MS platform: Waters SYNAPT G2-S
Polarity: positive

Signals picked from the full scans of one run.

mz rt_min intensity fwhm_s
1157.803 14.07 4.9e2 42
393.300 14.07 4.4e2 3
343.295 14.07 4.1e2 4
1132.807 14.07 2.7e2 1
556.441 14.07 2.7e2 5
803.566 14.07 2.3e2 3
126.055 14.07 4.8e2 2
617.515 14.07 4.7e2 14
925.718 14.07 4.3e2 2
615.488 14.07 4.2e2 2
953.756 14.07 3.7e2 5
869.724 14.07 3.6e2 5
737.942 14.07 3.3e2 6
745.594 14.07 3.1e2 3
361.366 14.07 3.0e2 6
311.294 14.07 3.0e2 2
799.598 14.07 2.7e2 5
522.597 14.07 4.0e2 10
935.719 14.07 3.5e2 2
955.765 14.07 3.4e2 2
750.933 14.07 3.0e2 1
616.500 14.07 2.7e2 2
973.679 14.07 2.7e2 6
633.507 14.07 2.7e2 3
949.695 14.07 2.4e2 4
421.349 14.07 2.3e2 2
773.591 14.08 4.3e2 8
764.436 14.08 2.6e2 5
895.669 14.08 2.5e2 2
672.528 14.08 4.1e2 5
959.718 14.08 3.8e2 3
944.730 14.08 3.2e2 4
599.501 14.09 4.3e2 2
973.698 14.09 3.4e2 3
956.730 14.09 2.9e2 4
949.716 14.09 2.3e2 2
901.705 14.09 5.5e2 9
957.690 14.09 4.8e2 3
794.686 14.09 4.1e2 4
687.560 14.09 3.8e2 2
747.921 14.09 3.8e2 1
990.705 14.09 3.8e2 3
745.454 14.09 3.6e2 3
758.909 14.09 3.5e2 4
366.139 14.09 3.0e2 5
1133.789 14.09 2.9e2 6
1005.682 14.09 2.8e2 5
803.602 14.09 2.7e2 3
619.621 14.09 4.9e2 5
881.687 14.09 4.7e2 5
187.145 14.09 4.4e2 10
149.024 14.09 4.3e2 5
284.294 14.09 4.1e2 3
871.736 14.09 3.2e2 15
789.597 14.09 3.2e2 2
775.570 14.09 3.1e2 5
393.310 14.09 3.0e2 2
968.726 14.09 2.5e2 3
904.759 14.09 2.5e2 1
865.692 14.09 2.4e2 2
813.600 14.10 5.0e2 6
491.376 14.10 4.9e2 3
658.509 14.10 4.7e2 13
977.737 14.10 3.9e2 6
750.926 14.10 3.3e2 4
417.334 14.10 2.7e2 2
474.404 14.10 5.3e2 11
883.688 14.10 4.4e2 4
505.353 14.10 3.9e2 1
497.395 14.10 3.9e2 2
785.578 14.10 3.5e2 3
853.654 14.10 2.5e2 3
280.264 14.10 2.4e2 5
927.735 14.11 5.2e2 3
984.725 14.11 3.3e2 2
933.710 14.11 3.3e2 4
837.620 14.11 3.1e2 3
957.734 14.11 2.9e2 6
999.706 14.11 2.5e2 1
853.613 14.11 2.3e2 3
716.551 14.11 2.3e2 3
967.719 14.11 4.5e2 15
629.551 14.11 4.3e2 6
931.757 14.11 3.3e2 6
774.929 14.11 3.2e2 3
659.513 14.11 3.1e2 5
859.591 14.11 3.1e2 3
828.638 14.11 2.9e2 4
964.707 14.11 2.6e2 2
165.992 14.11 2.5e2 2
370.355 14.11 2.4e2 3
930.722 14.11 5.7e2 10
945.788 14.11 4.3e2 11
855.592 14.11 4.1e2 4
744.941 14.11 3.7e2 5
829.585 14.11 3.5e2 4
789.617 14.11 3.4e2 6
745.594 14.11 3.0e2 3
158.096 14.11 3.0e2 4
972.732 14.11 2.3e2 1
